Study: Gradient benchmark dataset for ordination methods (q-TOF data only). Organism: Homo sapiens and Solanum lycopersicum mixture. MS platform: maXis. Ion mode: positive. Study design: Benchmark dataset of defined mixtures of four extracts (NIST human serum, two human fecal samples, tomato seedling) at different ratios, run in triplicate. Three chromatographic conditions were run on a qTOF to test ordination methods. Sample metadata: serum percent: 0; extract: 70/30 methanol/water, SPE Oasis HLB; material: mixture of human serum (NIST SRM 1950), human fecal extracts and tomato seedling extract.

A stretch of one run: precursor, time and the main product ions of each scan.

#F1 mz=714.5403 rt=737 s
| m/z | rel. int. |
|---|---|
| 233.227 | 5 |
| 250.252 | 10 |
| 262.252 | 100 |
| 263.255 | 21 |
| 272.258 | 5 |
| 280.263 | 13 |
| 516.476 | 15 |
| 517.481 | 5 |
| 518.490 | 4 |
| 534.487 | 8 |

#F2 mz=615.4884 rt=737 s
| m/z | rel. int. |
|---|---|
| 95.084 | 9 |
| 107.083 | 12 |
| 109.103 | 11 |
| 119.082 | 9 |
| 121.100 | 13 |
| 131.079 | 9 |
| 133.099 | 15 |
| 135.116 | 22 |
| 137.129 | 8 |
| 145.099 | 20 |
| 147.116 | 17 |
| 149.135 | 10 |
| 159.115 | 12 |
| 161.131 | 19 |
| 173.130 | 11 |
| 175.147 | 17 |
| 177.161 | 14 |
| 187.147 | 20 |
| 189.164 | 11 |
| 243.211 | 15 |
| 259.204 | 13 |
| 261.222 | 32 |
| 262.221 | 9 |
| 263.236 | 10 |
| 335.258 | 28 |
| 336.259 | 10 |
| 337.273 | 38 |
| 338.282 | 11 |
| 339.284 | 9 |
| 343.298 | 13 |
| 523.438 | 16 |
| 524.448 | 9 |
| 541.461 | 13 |
| 597.489 | 35 |
| 598.495 | 10 |
| 615.497 | 100 |

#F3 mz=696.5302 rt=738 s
| m/z | rel. int. |
|---|---|
| 250.253 | 12 |
| 262.253 | 100 |
| 263.255 | 23 |
| 272.255 | 4 |
| 280.263 | 10 |
| 516.477 | 10 |

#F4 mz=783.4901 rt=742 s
| m/z | rel. int. |
|---|---|
| 184.072 | 100 |
| 210.223 | 4 |
| 505.275 | 6 |

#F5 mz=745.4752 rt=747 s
| m/z | rel. int. |
|---|---|
| 109.097 | 19 |
| 121.102 | 13 |
| 135.079 | 10 |
| 135.116 | 15 |
| 137.124 | 16 |
| 184.071 | 17 |
| 186.112 | 11 |
| 237.232 | 13 |
| 241.065 | 11 |
| 243.083 | 19 |
| 244.216 | 14 |
| 262.255 | 25 |
| 264.274 | 11 |
| 273.182 | 11 |
| 307.222 | 12 |
| 321.255 | 12 |
| 324.326 | 20 |
| 491.262 | 100 |
| 492.262 | 38 |
| 493.264 | 17 |
| 495.300 | 70 |
| 496.291 | 22 |
| 516.493 | 14 |
| 534.482 | 13 |
| 550.518 | 30 |

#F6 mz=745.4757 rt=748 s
| m/z | rel. int. |
|---|---|
| 95.087 | 1 |
| 184.072 | 5 |
| 307.229 | 3 |
| 308.227 | 2 |
| 311.255 | 2 |
| 469.286 | 2 |
| 491.261 | 32 |
| 492.263 | 7 |
| 495.291 | 12 |
| 496.297 | 4 |
| 550.511 | 3 |
| 575.501 | 2 |
| 745.486 | 100 |

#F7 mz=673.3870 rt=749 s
| m/z | rel. int. |
|---|---|
| 125.096 | 5 |
| 156.135 | 8 |
| 208.064 | 4 |
| 288.039 | 5 |
| 299.257 | 5 |
| 308.292 | 100 |
| 309.259 | 9 |
| 309.300 | 22 |
| 310.303 | 6 |
| 316.074 | 6 |
| 334.087 | 10 |
| 335.093 | 7 |
| 355.262 | 9 |
| 392.258 | 4 |
| 641.384 | 13 |
| 671.497 | 10 |

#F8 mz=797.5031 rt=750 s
| m/z | rel. int. |
|---|---|
| 117.082 | 16 |
| 178.168 | 16 |
| 179.102 | 15 |
| 184.075 | 64 |
| 185.078 | 16 |
| 211.098 | 16 |
| 517.285 | 14 |
| 538.517 | 61 |
| 539.517 | 35 |
| 736.532 | 19 |
| 794.586 | 18 |
| 795.506 | 100 |
| 795.604 | 18 |

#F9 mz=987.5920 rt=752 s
| m/z | rel. int. |
|---|---|
| 124.087 | 4 |
| 184.081 | 4 |
| 235.093 | 4 |
| 656.872 | 4 |
| 681.342 | 14 |
| 682.122 | 4 |
| 709.391 | 4 |
| 985.728 | 4 |
| 987.596 | 100 |

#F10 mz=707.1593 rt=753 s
| m/z | rel. int. |
|---|---|
| 134.981 | 8 |
| 145.095 | 4 |
| 147.121 | 5 |
| 163.120 | 3 |
| 163.149 | 4 |
| 177.086 | 4 |
| 223.067 | 4 |
| 224.065 | 4 |
| 225.042 | 7 |
| 262.248 | 5 |
| 265.186 | 4 |
| 267.120 | 3 |
| 299.068 | 6 |
| 300.061 | 3 |
| 301.055 | 3 |
| 305.018 | 3 |
| 309.200 | 4 |
| 355.078 | 3 |
| 356.068 | 8 |
| 357.073 | 13 |
| 361.032 | 5 |
| 373.095 | 4 |
| 431.093 | 3 |
| 495.261 | 7 |
| 496.271 | 4 |
| 521.447 | 4 |
| 551.267 | 4 |
| 551.324 | 4 |
| 552.336 | 4 |
| 595.480 | 11 |
| 597.483 | 3 |
| 607.403 | 5 |
| 663.426 | 3 |
| 663.476 | 3 |
| 707.167 | 100 |

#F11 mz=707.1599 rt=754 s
| m/z | rel. int. |
|---|---|
| 134.982 | 1 |
| 149.046 | 2 |
| 167.056 | 1 |
| 168.052 | 2 |
| 223.063 | 4 |
| 224.066 | 2 |
| 225.049 | 2 |
| 226.041 | 2 |
| 227.041 | 1 |
| 266.995 | 1 |
| 281.040 | 1 |
| 285.008 | 4 |
| 286.010 | 2 |
| 287.010 | 3 |
| 299.063 | 7 |
| 300.061 | 5 |
| 301.060 | 6 |
| 305.017 | 2 |
| 343.022 | 1 |
| 355.070 | 6 |
| 356.072 | 6 |
| 357.069 | 9 |
| 358.068 | 3 |
| 359.026 | 4 |
| 359.059 | 1 |
| 360.031 | 2 |
| 361.027 | 6 |
| 362.028 | 1 |
| 372.109 | 2 |
| 373.095 | 2 |
| 375.083 | 2 |
| 431.090 | 3 |
| 595.471 | 2 |
| 596.474 | 1 |
| 597.479 | 1 |
| 707.169 | 100 |

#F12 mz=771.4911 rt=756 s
| m/z | rel. int. |
|---|---|
| 109.100 | 2 |
| 123.046 | 2 |
| 123.073 | 1 |
| 179.145 | 1 |
| 184.075 | 6 |
| 185.043 | 1 |
| 203.051 | 1 |
| 205.192 | 2 |
| 249.179 | 2 |
| 265.106 | 1 |
| 277.179 | 3 |
| 296.194 | 1 |
| 309.092 | 1 |
| 309.244 | 4 |
| 313.274 | 3 |
| 314.282 | 2 |
| 336.262 | 2 |
| 351.252 | 1 |
| 471.294 | 2 |
| 493.278 | 23 |
| 494.280 | 6 |
| 495.277 | 2 |
| 519.293 | 15 |
| 520.296 | 5 |
| 613.444 | 1 |
| 769.478 | 2 |
| 769.596 | 1 |
| 771.502 | 100 |

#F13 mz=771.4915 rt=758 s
| m/z | rel. int. |
|---|---|
| 309.240 | 2 |
| 313.273 | 1 |
| 335.260 | 2 |
| 471.301 | 1 |
| 493.278 | 22 |
| 494.279 | 6 |
| 495.282 | 1 |
| 519.292 | 12 |
| 520.301 | 3 |
| 521.298 | 1 |
| 771.502 | 100 |

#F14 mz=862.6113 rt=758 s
| m/z | rel. int. |
|---|---|
| 252.263 | 7 |
| 264.267 | 100 |
| 265.272 | 19 |
| 282.276 | 9 |
| 490.502 | 4 |
| 502.501 | 10 |
| 503.504 | 5 |
| 520.507 | 38 |
| 521.510 | 16 |
| 844.623 | 5 |

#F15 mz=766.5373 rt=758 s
| m/z | rel. int. |
|---|---|
| 95.087 | 7 |
| 111.118 | 5 |
| 123.114 | 8 |
| 133.107 | 5 |
| 135.118 | 8 |
| 137.130 | 4 |
| 149.139 | 7 |
| 157.121 | 5 |
| 159.115 | 10 |
| 161.129 | 6 |
| 175.145 | 5 |
| 179.141 | 9 |
| 184.076 | 6 |
| 205.157 | 6 |
| 217.195 | 8 |
| 233.192 | 6 |
| 233.225 | 4 |
| 235.209 | 5 |
| 261.220 | 18 |
| 262.226 | 7 |
| 277.220 | 10 |
| 309.242 | 100 |
| 310.242 | 18 |
| 311.253 | 5 |
| 317.252 | 5 |
| 335.257 | 73 |
| 336.257 | 9 |
| 337.269 | 6 |
| 493.279 | 14 |
| 569.455 | 15 |
| 570.443 | 4 |
| 587.467 | 6 |
| 588.465 | 7 |
| 589.474 | 5 |
| 651.443 | 6 |
| 652.466 | 5 |

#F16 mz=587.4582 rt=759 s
| m/z | rel. int. |
|---|---|
| 95.083 | 22 |
| 107.084 | 19 |
| 109.100 | 15 |
| 119.085 | 17 |
| 121.101 | 29 |
| 123.115 | 16 |
| 133.101 | 21 |
| 135.115 | 27 |
| 137.133 | 15 |
| 145.101 | 17 |
| 147.115 | 20 |
| 149.132 | 22 |
| 159.116 | 19 |
| 161.134 | 18 |
| 163.147 | 14 |
| 173.134 | 13 |
| 175.148 | 22 |
| 187.148 | 16 |
| 189.164 | 10 |
| 191.178 | 11 |
| 199.142 | 12 |
| 215.177 | 12 |
| 217.192 | 11 |
| 233.190 | 16 |
| 261.220 | 30 |
| 309.241 | 37 |
| 310.247 | 11 |
| 311.253 | 13 |
| 335.255 | 32 |
| 337.272 | 16 |
| 495.420 | 23 |
| 513.431 | 13 |
| 558.017 | 29 |
| 569.458 | 28 |
| 570.460 | 15 |
| 587.466 | 100 |

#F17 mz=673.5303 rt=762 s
| m/z | rel. int. |
|---|---|
| 97.097 | 5 |
| 145.101 | 6 |
| 147.118 | 5 |
| 149.131 | 13 |
| 161.133 | 5 |
| 163.150 | 6 |
| 173.134 | 6 |
| 191.102 | 4 |
| 199.149 | 9 |
| 213.163 | 7 |
| 215.178 | 11 |
| 227.141 | 7 |
| 227.179 | 6 |
| 229.155 | 7 |
| 233.190 | 5 |
| 245.153 | 19 |
| 255.210 | 4 |
| 259.170 | 6 |
| 299.248 | 5 |
| 309.257 | 53 |
| 310.261 | 17 |
| 311.264 | 6 |
| 319.245 | 7 |
| 320.238 | 5 |
| 337.250 | 37 |
| 338.256 | 11 |
| 339.258 | 6 |
| 355.262 | 100 |
| 356.266 | 20 |
| 357.275 | 13 |
| 373.281 | 6 |

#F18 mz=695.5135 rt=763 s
| m/z | rel. int. |
|---|---|
| 211.099 | 2 |
| 241.158 | 2 |
| 251.087 | 1 |
| 262.250 | 2 |
| 313.270 | 1 |
| 321.235 | 2 |
| 321.259 | 2 |
| 323.260 | 1 |
| 337.239 | 1 |
| 395.249 | 3 |
| 509.241 | 2 |
| 518.495 | 1 |
| 552.534 | 5 |
| 585.446 | 2 |
| 695.520 | 100 |

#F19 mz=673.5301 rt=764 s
| m/z | rel. int. |
|---|---|
| 145.099 | 9 |
| 163.147 | 4 |
| 215.178 | 8 |
| 227.144 | 12 |
| 245.153 | 20 |
| 247.165 | 4 |
| 265.251 | 5 |
| 309.257 | 51 |
| 310.260 | 12 |
| 319.240 | 6 |
| 337.252 | 33 |
| 338.257 | 8 |
| 355.261 | 100 |
| 356.266 | 21 |
| 357.278 | 6 |
| 373.274 | 7 |

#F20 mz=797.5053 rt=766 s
| m/z | rel. int. |
|---|---|
| 184.073 | 4 |
| 335.256 | 3 |
| 497.306 | 1 |
| 519.293 | 32 |
| 520.293 | 10 |
| 521.307 | 2 |
| 797.517 | 100 |

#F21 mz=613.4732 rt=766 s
| m/z | rel. int. |
|---|---|
| 95.081 | 18 |
| 107.083 | 15 |
| 109.100 | 18 |
| 119.086 | 10 |
| 123.113 | 9 |
| 133.099 | 16 |
| 135.117 | 10 |
| 137.132 | 10 |
| 145.102 | 18 |
| 147.117 | 26 |
| 149.130 | 31 |
| 159.115 | 17 |
| 161.132 | 24 |
| 163.140 | 9 |
| 171.112 | 8 |
| 173.131 | 17 |
| 175.144 | 11 |
| 187.149 | 21 |
| 189.166 | 10 |
| 191.178 | 9 |
| 201.161 | 15 |
| 231.207 | 8 |
| 247.208 | 12 |
| 259.205 | 21 |
| 260.211 | 9 |
| 261.219 | 31 |
| 263.239 | 8 |
| 335.259 | 41 |
| 336.260 | 9 |
| 337.275 | 16 |
| 521.433 | 11 |
| 522.429 | 10 |
| 539.444 | 15 |
| 595.472 | 18 |
| 596.479 | 9 |
| 613.480 | 100 |

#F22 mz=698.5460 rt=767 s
| m/z | rel. int. |
|---|---|
| 250.253 | 6 |
| 256.264 | 4 |
| 262.252 | 100 |
| 263.256 | 18 |
| 280.263 | 12 |
| 281.264 | 4 |
| 518.490 | 7 |
| 680.543 | 4 |
| 695.522 | 7 |
| 696.515 | 6 |

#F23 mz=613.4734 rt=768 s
| m/z | rel. int. |
|---|---|
| 95.084 | 14 |
| 105.069 | 6 |
| 109.099 | 14 |
| 119.084 | 10 |
| 121.099 | 10 |
| 123.115 | 8 |
| 133.099 | 13 |
| 135.115 | 15 |
| 145.100 | 10 |
| 147.117 | 12 |
| 149.131 | 12 |
| 159.116 | 12 |
| 161.132 | 12 |
| 163.148 | 7 |
| 173.133 | 13 |
| 175.148 | 11 |
| 185.130 | 8 |
| 187.148 | 12 |
| 189.162 | 6 |
| 201.162 | 7 |
| 213.157 | 6 |
| 241.193 | 7 |
| 243.208 | 6 |
| 259.206 | 18 |
| 261.221 | 27 |
| 287.237 | 6 |
| 299.237 | 6 |
| 333.242 | 10 |
| 335.257 | 42 |
| 336.261 | 8 |
| 337.271 | 14 |
| 521.434 | 9 |
| 539.446 | 8 |
| 595.470 | 17 |
| 596.478 | 9 |
| 613.482 | 100 |

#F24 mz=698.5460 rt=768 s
| m/z | rel. int. |
|---|---|
| 250.251 | 7 |
| 262.252 | 100 |
| 263.256 | 18 |
| 280.263 | 15 |
| 518.492 | 8 |
| 680.552 | 4 |

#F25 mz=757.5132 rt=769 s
| m/z | rel. int. |
|---|---|
| 107.085 | 7 |
| 109.099 | 8 |
| 110.105 | 6 |
| 119.081 | 4 |
| 121.101 | 9 |
| 123.118 | 4 |
| 127.037 | 4 |
| 131.085 | 5 |
| 135.116 | 11 |
| 145.101 | 8 |
| 147.117 | 6 |
| 149.130 | 6 |
| 159.116 | 7 |
| 161.127 | 6 |
| 165.090 | 4 |
| 173.132 | 9 |
| 177.129 | 6 |
| 184.073 | 100 |
| 187.146 | 4 |
| 199.146 | 5 |
| 201.163 | 6 |
| 203.139 | 4 |
| 205.159 | 4 |
| 243.210 | 5 |
| 259.206 | 4 |
| 261.220 | 9 |
| 277.180 | 5 |
| 289.215 | 6 |
| 301.213 | 5 |
| 317.249 | 5 |
| 335.258 | 20 |
| 336.264 | 7 |
| 351.235 | 4 |
| 369.239 | 6 |
| 387.250 | 5 |
| 479.305 | 4 |

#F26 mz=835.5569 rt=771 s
| m/z | rel. int. |
|---|---|
| 133.097 | 7 |
| 149.135 | 7 |
| 159.117 | 9 |
| 161.130 | 5 |
| 173.128 | 9 |
| 177.164 | 9 |
| 187.147 | 5 |
| 189.165 | 4 |
| 231.208 | 4 |
| 241.181 | 4 |
| 243.214 | 6 |
| 259.205 | 9 |
| 261.220 | 28 |
| 262.225 | 4 |
| 263.237 | 5 |
| 317.251 | 4 |
| 333.244 | 9 |
| 335.257 | 100 |
| 336.263 | 18 |
| 337.268 | 7 |
| 521.428 | 5 |
| 595.476 | 9 |
| 613.481 | 8 |
| 614.458 | 5 |
| 671.533 | 5 |
| 833.601 | 5 |

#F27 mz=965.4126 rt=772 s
| m/z | rel. int. |
|---|---|
| 519.292 | 17 |
| 520.297 | 5 |
| 797.515 | 100 |
| 798.517 | 51 |
| 799.527 | 12 |

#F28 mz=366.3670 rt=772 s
| m/z | rel. int. |
|---|---|
| 88.076 | 6 |
| 102.089 | 12 |
| 123.075 | 5 |
| 277.142 | 6 |
| 284.296 | 100 |
| 285.297 | 30 |

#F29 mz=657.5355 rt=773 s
| m/z | rel. int. |
|---|---|
| 135.116 | 7 |
| 147.114 | 8 |
| 149.128 | 12 |
| 161.131 | 8 |
| 163.146 | 7 |
| 175.147 | 8 |
| 181.121 | 4 |
| 185.156 | 5 |
| 187.146 | 4 |
| 189.161 | 8 |
| 195.139 | 6 |
| 201.164 | 14 |
| 207.136 | 4 |
| 215.183 | 17 |
| 229.196 | 7 |
| 243.207 | 9 |
| 247.166 | 9 |
| 247.242 | 8 |
| 249.184 | 5 |
| 261.187 | 16 |
| 262.186 | 6 |
| 265.251 | 16 |
| 283.263 | 6 |
| 357.277 | 100 |
| 358.281 | 32 |

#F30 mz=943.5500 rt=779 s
| m/z | rel. int. |
|---|---|
| 85.026 | 5 |
| 109.024 | 5 |
| 123.037 | 6 |
| 186.123 | 6 |
| 239.237 | 7 |
| 247.184 | 5 |
| 261.228 | 10 |
| 313.270 | 9 |
| 335.260 | 15 |
| 337.274 | 11 |
| 338.272 | 6 |
| 340.119 | 7 |
| 373.289 | 5 |
| 389.263 | 6 |
| 573.491 | 6 |
| 659.368 | 10 |
| 661.380 | 6 |
| 682.329 | 7 |
| 683.348 | 15 |
| 684.362 | 5 |
| 809.444 | 5 |
| 809.481 | 11 |
| 812.480 | 5 |
| 938.592 | 5 |
| 939.600 | 100 |
| 940.596 | 56 |
| 941.596 | 21 |
| 941.698 | 7 |

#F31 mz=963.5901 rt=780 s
| m/z | rel. int. |
|---|---|
| 146.058 | 2 |
| 175.132 | 2 |
| 311.138 | 2 |
| 313.276 | 5 |
| 335.260 | 4 |
| 683.361 | 13 |
| 684.364 | 6 |
| 963.601 | 100 |

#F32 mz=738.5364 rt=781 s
| m/z | rel. int. |
|---|---|
| 141.070 | 5 |
| 169.035 | 5 |
| 275.233 | 5 |
| 313.260 | 5 |
| 314.278 | 5 |
| 342.289 | 6 |
| 384.282 | 5 |
| 625.389 | 7 |
| 625.440 | 13 |
| 627.461 | 7 |
| 738.545 | 100 |

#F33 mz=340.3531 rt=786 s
| m/z | rel. int. |
|---|---|
| 95.086 | 15 |
| 97.101 | 10 |
| 102.091 | 12 |
| 107.082 | 8 |
| 109.101 | 9 |
| 111.080 | 7 |
| 114.088 | 13 |
| 116.099 | 5 |
| 121.099 | 9 |
| 123.077 | 5 |
| 135.115 | 13 |
| 139.109 | 10 |
| 142.121 | 16 |
| 144.135 | 6 |
| 228.236 | 9 |
| 256.269 | 10 |
| 323.119 | 7 |
| 340.358 | 100 |

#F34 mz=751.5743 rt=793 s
| m/z | rel. int. |
|---|---|
| 95.087 | 5 |
| 121.100 | 4 |
| 123.037 | 5 |
| 189.162 | 5 |
| 195.135 | 10 |
| 201.170 | 4 |
| 215.179 | 11 |
| 217.199 | 5 |
| 221.153 | 5 |
| 243.218 | 4 |
| 247.168 | 5 |
| 263.202 | 7 |
| 275.202 | 5 |
| 321.249 | 6 |
| 339.272 | 5 |
| 357.276 | 100 |
| 358.280 | 29 |
| 625.444 | 5 |
| 647.423 | 5 |

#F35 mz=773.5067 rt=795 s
| m/z | rel. int. |
|---|---|
| 137.128 | 3 |
| 184.073 | 4 |
| 209.082 | 3 |
| 247.152 | 3 |
| 255.204 | 4 |
| 263.154 | 2 |
| 277.177 | 5 |
| 311.260 | 4 |
| 313.277 | 4 |
| 397.275 | 6 |
| 413.179 | 3 |
| 413.218 | 4 |
| 418.183 | 3 |
| 430.201 | 3 |
| 493.272 | 4 |
| 494.268 | 2 |
| 495.290 | 26 |
| 496.291 | 13 |
| 519.293 | 13 |
| 520.290 | 6 |
| 521.310 | 6 |
| 606.415 | 5 |
| 613.453 | 6 |
| 649.437 | 2 |
| 770.473 | 2 |
| 773.514 | 100 |

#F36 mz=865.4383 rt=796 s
| m/z | rel. int. |
|---|---|
| 323.254 | 10 |
| 697.532 | 100 |
| 698.540 | 59 |
| 699.545 | 13 |

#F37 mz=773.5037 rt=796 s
| m/z | rel. int. |
|---|---|
| 109.097 | 7 |
| 145.104 | 5 |
| 183.061 | 5 |
| 184.068 | 6 |
| 185.036 | 7 |
| 237.217 | 7 |
| 243.080 | 5 |
| 277.178 | 9 |
| 311.260 | 14 |
| 335.265 | 7 |
| 337.273 | 4 |
| 339.181 | 4 |
| 413.202 | 11 |
| 415.196 | 5 |
| 427.177 | 4 |
| 449.221 | 5 |
| 473.307 | 6 |
| 493.270 | 17 |
| 494.288 | 4 |
| 495.289 | 100 |
| 496.305 | 36 |
| 497.303 | 11 |
| 519.290 | 55 |
| 520.295 | 18 |
| 521.311 | 14 |
| 611.439 | 6 |
| 613.444 | 7 |
| 731.462 | 7 |

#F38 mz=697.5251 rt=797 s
| m/z | rel. int. |
|---|---|
| 135.117 | 3 |
| 190.904 | 4 |
| 323.252 | 16 |
| 397.270 | 4 |
| 623.377 | 3 |
| 697.535 | 100 |

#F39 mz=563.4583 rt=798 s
| m/z | rel. int. |
|---|---|
| 91.053 | 4 |
| 93.068 | 5 |
| 95.086 | 6 |
| 105.068 | 6 |
| 107.085 | 5 |
| 109.100 | 15 |
| 121.099 | 8 |
| 123.116 | 8 |
| 131.084 | 9 |
| 133.102 | 8 |
| 135.116 | 29 |
| 145.096 | 8 |
| 146.104 | 5 |
| 147.118 | 4 |
| 149.133 | 15 |
| 151.113 | 5 |
| 159.117 | 5 |
| 173.132 | 8 |
| 174.133 | 4 |
| 187.146 | 6 |
| 205.194 | 9 |
| 215.179 | 51 |
| 216.182 | 19 |
| 233.189 | 34 |
| 234.190 | 5 |
| 239.236 | 9 |
| 257.245 | 10 |
| 282.277 | 5 |
| 307.225 | 63 |
| 308.225 | 9 |
| 313.274 | 100 |
| 314.277 | 17 |
| 334.243 | 15 |
| 335.243 | 6 |
| 352.252 | 7 |
| 545.453 | 8 |

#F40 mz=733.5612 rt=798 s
| m/z | rel. int. |
|---|---|
| 95.086 | 6 |
| 109.099 | 11 |
| 121.101 | 6 |
| 135.119 | 5 |
| 149.132 | 13 |
| 159.120 | 5 |
| 161.132 | 4 |
| 163.149 | 8 |
| 175.146 | 5 |
| 177.129 | 5 |
| 177.158 | 7 |
| 187.148 | 5 |
| 189.166 | 8 |
| 195.137 | 19 |
| 203.183 | 6 |
| 209.154 | 9 |
| 215.178 | 7 |
| 219.168 | 5 |
| 221.158 | 8 |
| 223.170 | 5 |
| 235.167 | 9 |
| 243.201 | 5 |
| 247.171 | 12 |
| 249.182 | 7 |
| 261.185 | 5 |
| 263.201 | 9 |
| 277.225 | 6 |
| 303.237 | 5 |
| 321.255 | 5 |
| 339.270 | 17 |
| 341.282 | 5 |
| 357.276 | 100 |
| 358.283 | 25 |
| 359.294 | 42 |
| 360.293 | 8 |
| 625.447 | 5 |
